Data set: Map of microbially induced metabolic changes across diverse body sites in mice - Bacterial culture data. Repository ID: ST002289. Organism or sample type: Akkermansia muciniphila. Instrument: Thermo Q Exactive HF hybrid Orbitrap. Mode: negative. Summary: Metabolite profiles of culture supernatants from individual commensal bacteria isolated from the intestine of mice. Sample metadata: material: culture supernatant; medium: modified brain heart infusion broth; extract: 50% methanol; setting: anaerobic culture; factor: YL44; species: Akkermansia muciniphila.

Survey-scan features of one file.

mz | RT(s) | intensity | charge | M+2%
263.069 | 498 | 3.0e4 | - | -
405.205 | 498 | 1.8e4 | - | -
549.165 | 498 | 1.8e4 | - | -
573.265 | 498 | 1.5e4 | - | -
318.129 | 498 | 1.4e4 | - | -
399.271 | 498 | 1.4e4 | - | -
168.027 | 499 | 1.2e5 | - | -
187.941 | 499 | 1.1e5 | - | -
301.150 | 499 | 8.8e4 | - | -
514.249 | 499 | 5.3e4 | - | -
390.868 | 499 | 5.2e4 | 1 | -
232.931 | 499 | 4.5e4 | 1 | -
560.255 | 499 | 4.3e4 | 1 | -
236.014 | 499 | 4.1e4 | - | -
245.970 | 499 | 3.8e4 | - | -
380.229 | 499 | 3.5e4 | 1 | -
406.181 | 499 | 3.1e4 | - | -
216.098 | 499 | 2.9e4 | - | -
147.042 | 499 | 2.8e4 | - | -
309.108 | 499 | 2.4e4 | - | -
165.019 | 499 | 2.4e4 | - | -
405.197 | 499 | 2.1e4 | - | -
417.197 | 499 | 2.1e4 | - | -
361.171 | 499 | 1.8e4 | - | -
340.197 | 499 | 1.8e4 | - | -
445.192 | 499 | 1.4e4 | - | -
191.928 | 499 | 1.4e4 | - | -
327.166 | 499 | 1.3e4 | - | -
645.307 | 499 | 1.3e4 | - | -
470.223 | 499 | 1.2e4 | - | -
407.165 | 499 | 1.2e4 | - | -
456.244 | 499 | 1.2e4 | - | -
290.134 | 500 | 9.2e4 | - | -
543.276 | 500 | 9.1e4 | - | -
685.316 | 500 | 7.8e4 | 2 | -
373.171 | 500 | 5.5e4 | 1 | -
360.140 | 500 | 5.3e4 | - | -
245.042 | 500 | 5.2e4 | - | -
192.928 | 500 | 4.5e4 | - | -
88.040 | 500 | 4.0e4 | - | -
188.103 | 500 | 3.0e4 | - | -
371.192 | 500 | 2.6e4 | - | -
317.019 | 500 | 2.5e4 | - | -
84.009 | 500 | 2.2e4 | - | -
296.064 | 500 | 2.1e4 | - | -
189.931 | 500 | 1.8e4 | - | -
101.072 | 500 | 1.7e4 | - | -
299.135 | 500 | 1.5e4 | - | -
187.006 | 500 | 1.5e4 | - | -
259.129 | 500 | 1.5e4 | - | -
500.234 | 500 | 1.2e4 | - | -
475.202 | 500 | 8.9e4 | - | -
463.148 | 500 | 4.6e4 | - | -
202.082 | 500 | 4.3e4 | - | -
502.213 | 500 | 3.7e4 | - | -
244.986 | 500 | 1.7e4 | - | -
501.229 | 500 | 1.6e4 | - | -
365.155 | 500 | 1.2e4 | - | -
604.245 | 501 | 5.5e4 | - | -
213.048 | 501 | 5.1e4 | - | -
428.213 | 501 | 5.1e4 | 1 | -
431.176 | 501 | 3.6e4 | - | -
287.135 | 501 | 3.1e4 | - | -
229.082 | 501 | 2.2e4 | - | -
413.163 | 501 | 1.8e4 | - | -
336.130 | 501 | 1.5e4 | - | -
444.208 | 501 | 1.2e4 | - | -
457.192 | 501 | 1.2e4 | - | -
371.265 | 502 | 5.8e4 | 1 | -
174.088 | 503 | 8.6e4 | - | -
613.264 | 503 | 4.5e4 | 1 | -
131.082 | 503 | 4.2e4 | - | -
503.160 | 503 | 3.8e4 | - | -
618.260 | 503 | 3.7e4 | - | -
628.307 | 503 | 3.3e4 | 1 | -
573.250 | 503 | 2.4e4 | - | -
157.011 | 503 | 2.3e4 | - | -
547.224 | 503 | 2.0e4 | - | -
252.145 | 503 | 1.9e4 | - | -
355.172 | 503 | 1.8e4 | - | -
84.990 | 503 | 1.7e4 | - | -
131.046 | 503 | 1.1e5 | - | -
243.059 | 503 | 7.6e4 | - | -
385.255 | 503 | 2.4e4 | - | -
335.132 | 503 | 2.0e4 | - | -
463.265 | 503 | 1.4e4 | - | -
232.093 | 504 | 4.7e4 | - | -
346.054 | 504 | 3.1e4 | - | -
566.748 | 504 | 3.0e4 | 2 | -
290.134 | 504 | 2.8e4 | - | -
288.119 | 504 | 2.3e4 | - | -
188.103 | 504 | 1.6e4 | - | -
586.282 | 505 | 5.0e4 | 1 | -
461.187 | 505 | 4.5e4 | 1 | -
660.308 | 505 | 3.7e4 | 1 | -
327.166 | 505 | 3.0e4 | - | -
456.208 | 505 | 2.1e4 | - | -
273.069 | 505 | 2.1e4 | - | -
389.221 | 505 | 1.5e4 | - | -
276.119 | 506 | 3.3e4 | - | -
559.268 | 506 | 2.4e4 | - | -
318.129 | 506 | 2.3e4 | - | -
511.322 | 506 | 2.2e4 | - | -
171.006 | 506 | 2.2e4 | - | -
550.213 | 507 | 1.1e5 | 1 | -
746.352 | 507 | 9.3e4 | 1 | -
403.181 | 507 | 7.9e4 | 1 | -
332.145 | 507 | 6.1e4 | - | -
676.303 | 507 | 2.7e4 | - | -
358.172 | 507 | 1.2e4 | - | -
417.161 | 507 | 1.1e4 | - | -
296.085 | 507 | 1.1e4 | - | -
203.066 | 507 | 8.4e4 | - | -
210.087 | 507 | 7.6e4 | - | -
503.160 | 507 | 3.3e4 | - | -
594.250 | 507 | 2.0e4 | - | -
419.176 | 507 | 1.4e4 | - | -
549.165 | 508 | 1.1e5 | 1 | -
393.151 | 508 | 1.1e5 | - | -
102.948 | 508 | 1.0e5 | - | -
170.870 | 508 | 1.0e5 | - | -
164.835 | 508 | 9.0e4 | - | -
180.899 | 508 | 7.3e4 | - | -
172.867 | 508 | 7.1e4 | - | -
136.909 | 508 | 4.6e4 | - | -
464.122 | 508 | 4.5e4 | - | -
258.914 | 508 | 4.0e4 | - | -
188.932 | 508 | 3.4e4 | - | -
722.297 | 508 | 3.4e4 | - | -
432.184 | 508 | 3.1e4 | - | -
435.234 | 508 | 2.9e4 | - | -
373.171 | 508 | 2.7e4 | - | -
144.943 | 508 | 2.6e4 | - | -
488.198 | 508 | 2.3e4 | 1 | -
182.896 | 508 | 2.1e4 | - | -
304.114 | 508 | 1.7e4 | - | -
349.865 | 508 | 1.7e4 | - | -
414.270 | 508 | 1.5e4 | - | -
306.129 | 508 | 1.5e4 | - | -
138.906 | 508 | 1.4e4 | - | -
158.846 | 508 | 1.4e4 | - | -
128.878 | 509 | 9.5e4 | - | -
336.857 | 509 | 6.4e4 | - | -
487.214 | 509 | 6.0e4 | - | -
320.171 | 509 | 4.2e4 | - | -
346.124 | 509 | 4.1e4 | - | -
362.874 | 509 | 4.0e4 | 1 | -
460.203 | 509 | 3.3e4 | - | -
385.171 | 509 | 3.0e4 | - | -
367.070 | 509 | 2.7e4 | - | -
526.249 | 509 | 2.0e4 | - | -
299.918 | 509 | 1.9e4 | - | -
92.920 | 509 | 1.6e4 | - | -
338.857 | 509 | 1.6e4 | - | -
326.828 | 509 | 1.6e4 | - | -
130.874 | 509 | 1.3e4 | - | -
465.244 | 509 | 1.3e4 | - | -
268.142 | 509 | 1.3e4 | - | -
454.301 | 509 | 1.2e4 | - | -
145.941 | 509 | 1.2e4 | - | -
326.902 | 509 | 1.2e4 | - | -
338.182 | 510 | 8.9e4 | 1 | -
368.192 | 510 | 5.7e4 | - | -
414.198 | 510 | 5.1e4 | - | -
547.224 | 510 | 4.6e4 | 2 | -
357.176 | 510 | 1.9e4 | - | -
544.224 | 510 | 1.9e4 | - | -
357.224 | 510 | 1.5e4 | - | -
395.203 | 510 | 9.8e4 | - | -
219.061 | 510 | 8.9e4 | - | -
373.207 | 510 | 6.6e4 | - | -
324.166 | 510 | 4.7e4 | 1 | 33
185.056 | 510 | 2.4e4 | - | -
262.103 | 510 | 2.0e4 | - | -
587.266 | 510 | 1.8e4 | 1 | -
273.119 | 510 | 1.2e4 | - | -
259.103 | 511 | 8.9e4 | - | -
358.106 | 511 | 7.3e4 | - | -
88.040 | 511 | 7.2e4 | - | -
311.036 | 511 | 6.2e4 | - | -
188.067 | 511 | 2.6e4 | - | -
341.145 | 511 | 2.5e4 | - | -
294.157 | 511 | 2.2e4 | - | -
200.017 | 511 | 1.8e4 | - | -
400.182 | 511 | 1.1e4 | - | -
115.003 | 511 | 1.1e4 | - | -
218.077 | 512 | 5.7e4 | - | -
329.218 | 512 | 5.2e4 | 1 | -
396.187 | 512 | 4.8e4 | - | -
343.233 | 512 | 4.0e4 | 1 | -
285.101 | 512 | 3.1e4 | - | -
433.156 | 512 | 3.0e4 | - | -
292.114 | 512 | 2.0e4 | - | -
135.894 | 512 | 1.6e4 | - | -
329.145 | 512 | 1.3e4 | - | -
257.124 | 513 | 6.7e4 | - | -
559.234 | 513 | 6.5e4 | 1 | -
136.891 | 513 | 5.0e4 | - | -
258.108 | 513 | 3.1e4 | - | -
171.910 | 513 | 2.7e4 | - | -
346.054 | 513 | 2.6e4 | - | -
238.993 | 513 | 2.5e4 | - | -
453.208 | 513 | 2.2e4 | - | -
343.208 | 513 | 2.0e4 | - | -
387.234 | 513 | 1.9e4 | - | -
260.087 | 513 | 9.2e4 | - | -
78.959 | 513 | 3.3e4 | - | -
290.098 | 513 | 2.7e4 | - | -
165.019 | 513 | 2.6e4 | - | -
543.687 | 513 | 2.4e4 | - | -
415.229 | 513 | 1.9e4 | - | -
236.022 | 513 | 1.4e4 | - | -
371.155 | 514 | 7.5e4 | - | -
102.948 | 514 | 7.0e4 | - | -
575.229 | 514 | 6.8e4 | - | -
222.049 | 514 | 3.3e4 | - | -
362.874 | 514 | 2.4e4 | - | -
215.066 | 514 | 2.4e4 | - | -
188.932 | 514 | 2.1e4 | - | -
390.869 | 514 | 2.0e4 | - | -
93.045 | 514 | 1.8e4 | - | -
144.943 | 514 | 1.5e4 | - | -
191.986 | 514 | 1.5e4 | - | -
209.997 | 514 | 1.2e4 | - | -
673.266 | 515 | 1.1e5 | 1 | -
276.137 | 515 | 1.0e5 | - | -
359.228 | 515 | 7.6e4 | 1 | -
423.161 | 515 | 4.1e4 | 2 | -
253.986 | 515 | 3.7e4 | - | -
688.350 | 515 | 3.3e4 | - | -
420.233 | 515 | 3.2e4 | 1 | -
333.140 | 515 | 2.9e4 | - | -
155.059 | 515 | 2.2e4 | - | -
698.309 | 515 | 1.9e4 | - | -
373.219 | 515 | 1.8e4 | - | -
381.187 | 515 | 1.5e4 | - | -
451.229 | 515 | 1.4e4 | - | -
100.915 | 515 | 1.1e4 | - | -
128.878 | 515 | 6.2e4 | - | -
257.065 | 515 | 3.8e4 | - | -
114.949 | 515 | 3.8e4 | - | -
644.306 | 516 | 7.5e4 | - | -
344.090 | 516 | 6.0e4 | - | -
308.160 | 516 | 3.7e4 | - | -
243.061 | 516 | 2.5e4 | - | -
502.250 | 516 | 2.1e4 | - | -
115.039 | 516 | 1.2e4 | - | -
329.193 | 516 | 1.1e4 | - | -
347.119 | 516 | 1.1e4 | - | -
301.187 | 517 | 1.1e5 | 1 | -
213.085 | 517 | 1.0e5 | - | -
315.202 | 517 | 8.9e4 | 1 | -
332.030 | 517 | 8.6e4 | - | -
386.239 | 517 | 6.7e4 | - | -
333.058 | 517 | 6.6e4 | - | -
372.223 | 517 | 5.8e4 | - | -
133.050 | 517 | 4.8e4 | - | -
203.928 | 517 | 4.2e4 | - | -
335.156 | 517 | 3.3e4 | - | -
291.027 | 517 | 3.1e4 | - | -
416.250 | 517 | 2.0e4 | - | -
297.021 | 517 | 1.5e4 | - | -
267.010 | 517 | 1.4e4 | - | -
341.218 | 517 | 1.2e4 | - | -
264.145 | 518 | 9.9e4 | - | -
161.045 | 518 | 8.2e4 | - | -
147.066 | 518 | 8.1e4 | 1 | -
406.218 | 518 | 7.4e4 | - | -
462.182 | 518 | 5.2e4 | - | -
201.033 | 518 | 5.1e4 | - | -
306.093 | 518 | 4.4e4 | - | -
359.192 | 518 | 4.2e4 | - | -
207.050 | 518 | 3.4e4 | - | -
270.156 | 518 | 2.6e4 | - | -
340.161 | 518 | 2.5e4 | - | -
310.151 | 518 | 2.5e4 | - | -
168.066 | 518 | 2.3e4 | - | -
175.060 | 518 | 2.1e4 | - | -
402.234 | 518 | 2.1e4 | - | -
500.282 | 518 | 2.1e4 | - | -
444.172 | 518 | 2.0e4 | - | -
217.118 | 518 | 2.0e4 | - | -
118.050 | 518 | 1.9e4 | - | -
84.009 | 518 | 1.7e4 | - | -
473.271 | 518 | 1.5e4 | - | -
203.931 | 518 | 1.2e4 | - | -
401.214 | 518 | 1.2e4 | - | -
373.208 | 518 | 7.1e4 | 1 | -
322.043 | 518 | 6.8e4 | - | -
317.145 | 518 | 3.9e4 | - | -
389.130 | 518 | 3.3e4 | - | -
224.067 | 518 | 3.2e4 | - | -
171.040 | 518 | 2.3e4 | - | -
361.135 | 518 | 1.1e4 | - | -
172.946 | 519 | 2.3e4 | - | -
532.235 | 519 | 2.3e4 | - | -
119.924 | 519 | 1.6e4 | - | -
175.957 | 519 | 1.3e4 | - | -
115.944 | 519 | 1.2e4 | - | -
444.244 | 519 | 1.1e4 | - | -
230.125 | 520 | 8.2e4 | - | -
274.151 | 520 | 5.3e4 | - | -
211.083 | 520 | 4.3e4 | - | -
283.103 | 520 | 3.6e4 | - | -
316.059 | 520 | 2.6e4 | - | -
446.260 | 520 | 2.2e4 | - | -
318.129 | 520 | 2.2e4 | - | -
300.048 | 520 | 2.0e4 | - | -
443.630 | 520 | 1.8e4 | 2 | -
201.051 | 520 | 1.8e4 | - | -
219.061 | 520 | 1.6e4 | - | -
358.208 | 520 | 1.2e4 | - | -
515.281 | 520 | 1.2e4 | - | -
282.119 | 521 | 1.0e5 | - | -
260.135 | 521 | 9.2e4 | - | -
362.049 | 521 | 6.0e4 | 1 | -
145.931 | 521 | 4.5e4 | - | -
100.926 | 521 | 4.3e4 | - | -
268.104 | 521 | 3.7e4 | - | -
549.214 | 521 | 3.5e4 | - | -
260.088 | 521 | 3.5e4 | - | -
100.914 | 521 | 1.8e4 | - | -
157.967 | 521 | 1.6e4 | - | -
115.897 | 521 | 1.5e4 | - | -
193.926 | 521 | 1.4e4 | - | -
247.056 | 521 | 1.2e4 | - | -
469.276 | 521 | 5.7e4 | 1 | -
128.928 | 521 | 3.7e4 | - | -
239.015 | 521 | 3.6e4 | - | -
114.934 | 521 | 3.6e4 | - | -
259.140 | 521 | 3.0e4 | - | -
200.934 | 521 | 2.1e4 | - | -
487.208 | 521 | 2.1e4 | - | -
260.124 | 521 | 1.8e4 | - | -
303.166 | 521 | 1.6e4 | - | -
538.703 | 521 | 1.5e4 | - | -
174.933 | 521 | 1.5e4 | - | -
204.926 | 521 | 1.2e4 | - | -
177.902 | 521 | 1.1e4 | - | -
201.957 | 522 | 1.1e5 | - | -
102.932 | 522 | 7.8e4 | - | -
117.919 | 522 | 6.8e4 | - | -
142.928 | 522 | 6.7e4 | - | -
129.936 | 522 | 6.1e4 | - | -
114.988 | 522 | 4.6e4 | - | -
226.965 | 522 | 4.0e4 | - | -
174.925 | 522 | 2.2e4 | - | -
97.931 | 522 | 1.7e4 | - | -
102.988 | 522 | 1.6e4 | - | -
163.897 | 522 | 1.5e4 | - | -
160.935 | 522 | 1.4e4 | - | -
84.938 | 522 | 1.2e4 | - | -
202.957 | 522 | 1.2e4 | - | -
189.920 | 522 | 1.1e4 | - | -
302.146 | 523 | 3.5e4 | - | -
361.171 | 523 | 2.2e4 | - | -
217.118 | 523 | 2.2e4 | - | -
301.162 | 524 | 8.5e4 | - | -
331.161 | 524 | 5.4e4 | - | -
273.156 | 524 | 4.9e4 | - | -
345.176 | 524 | 2.1e4 | - | -
540.169 | 524 | 1.4e4 | - | -
621.198 | 524 | 2.1e4 | - | -
210.949 | 524 | 1.8e4 | - | -
188.941 | 525 | 3.2e4 | - | -
237.896 | 525 | 2.2e4 | - | -
198.894 | 525 | 1.3e4 | - | -
414.282 | 525 | 1.2e4 | - | -
112.040 | 526 | 1.1e5 | 1 | -
147.029 | 526 | 1.1e5 | 1 | -
216.927 | 526 | 7.0e4 | - | -
229.936 | 526 | 6.2e4 | - | -
292.922 | 526 | 5.6e4 | - | -
198.892 | 526 | 5.4e4 | - | -
287.993 | 526 | 5.4e4 | - | -
137.035 | 526 | 5.4e4 | 1 | -
347.156 | 526 | 5.2e4 | - | -
226.829 | 526 | 5.2e4 | - | -
133.014 | 526 | 5.1e4 | - | -
296.819 | 526 | 4.5e4 | - | -
260.124 | 526 | 3.5e4 | - | -
243.930 | 526 | 3.5e4 | - | -
203.103 | 526 | 3.2e4 | - | -
202.119 | 526 | 2.7e4 | - | -
180.930 | 526 | 2.5e4 | - | -
395.239 | 526 | 2.4e4 | - | -
386.275 | 526 | 2.0e4 | - | -
241.891 | 526 | 2.0e4 | - | -
382.074 | 526 | 2.0e4 | - | -
129.019 | 526 | 1.9e4 | - | -
137.891 | 526 | 1.8e4 | - | -
185.946 | 526 | 1.7e4 | - | -
179.884 | 526 | 1.6e4 | - | -
314.904 | 526 | 1.6e4 | - | -
375.150 | 526 | 1.6e4 | - | -
80.963 | 526 | 1.6e4 | - | -
224.881 | 526 | 1.5e4 | - | -
390.869 | 526 | 1.4e4 | - | -
186.933 | 526 | 1.3e4 | - | -
175.024 | 526 | 1.3e4 | - | -
